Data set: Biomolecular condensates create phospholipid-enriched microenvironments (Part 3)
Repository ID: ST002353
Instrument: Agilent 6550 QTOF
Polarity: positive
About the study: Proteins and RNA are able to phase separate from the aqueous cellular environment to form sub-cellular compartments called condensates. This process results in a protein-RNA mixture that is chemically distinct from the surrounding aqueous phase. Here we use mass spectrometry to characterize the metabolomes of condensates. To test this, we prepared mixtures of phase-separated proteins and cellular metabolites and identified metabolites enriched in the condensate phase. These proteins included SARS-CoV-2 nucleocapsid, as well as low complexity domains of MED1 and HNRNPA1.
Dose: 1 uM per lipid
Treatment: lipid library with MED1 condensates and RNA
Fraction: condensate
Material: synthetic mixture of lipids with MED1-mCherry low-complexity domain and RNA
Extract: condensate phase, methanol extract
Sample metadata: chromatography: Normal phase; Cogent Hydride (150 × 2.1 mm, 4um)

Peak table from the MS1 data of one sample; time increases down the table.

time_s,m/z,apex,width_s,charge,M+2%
1079,425.289,1.8e4,111,-,-
1079,255.194,4.6e3,103,-,-
1079,288.157,4.0e3,51,-,-
1079,559.048,3.5e3,49,-,-
1079,254.982,3.1e3,42,-,-
1079,463.168,3.0e3,63,-,-
1079,598.956,2.9e3,57,-,-
1079,250.185,2.9e3,13,-,-
1079,366.096,2.5e3,20,-,-
1079,479.163,2.5e3,23,-,-
1080,187.999,1.4e4,64,1,-
1080,140.068,7.8e3,63,-,-
1080,291.230,7.0e3,99,-,-
1080,437.152,5.8e3,69,-,-
1080,263.199,5.8e3,105,-,-
1080,275.126,4.9e3,58,-,-
1080,304.965,4.1e3,55,-,-
1080,292.960,3.1e3,56,-,-
1080,294.951,2.6e3,14,-,-
1080,401.209,2.1e3,10,-,-
1080,182.079,1.9e3,5,-,-
1081,739.062,1.0e4,105,-,-
1081,339.066,6.0e3,101,-,-
1081,323.218,4.1e3,92,-,-
1081,287.235,3.8e3,12,-,-
1081,256.999,3.0e3,48,-,-
1082,81.031,1.2e4,114,-,-
1082,305.246,4.8e3,63,-,-
1082,576.973,4.0e3,70,-,-
1082,305.208,3.9e3,82,-,-
1082,413.191,3.4e3,73,-,-
1082,303.228,2.8e3,38,-,-
1082,356.324,2.2e3,7,-,-
1082,342.274,1.7e3,10,-,-
1083,355.150,2.0e4,99,-,-
1083,485.011,5.7e3,49,-,-
1083,363.287,2.8e3,55,-,-
1083,202.991,2.5e3,47,-,-
1083,314.273,2.1e3,15,-,-
1083,391.317,1.9e3,7,-,-
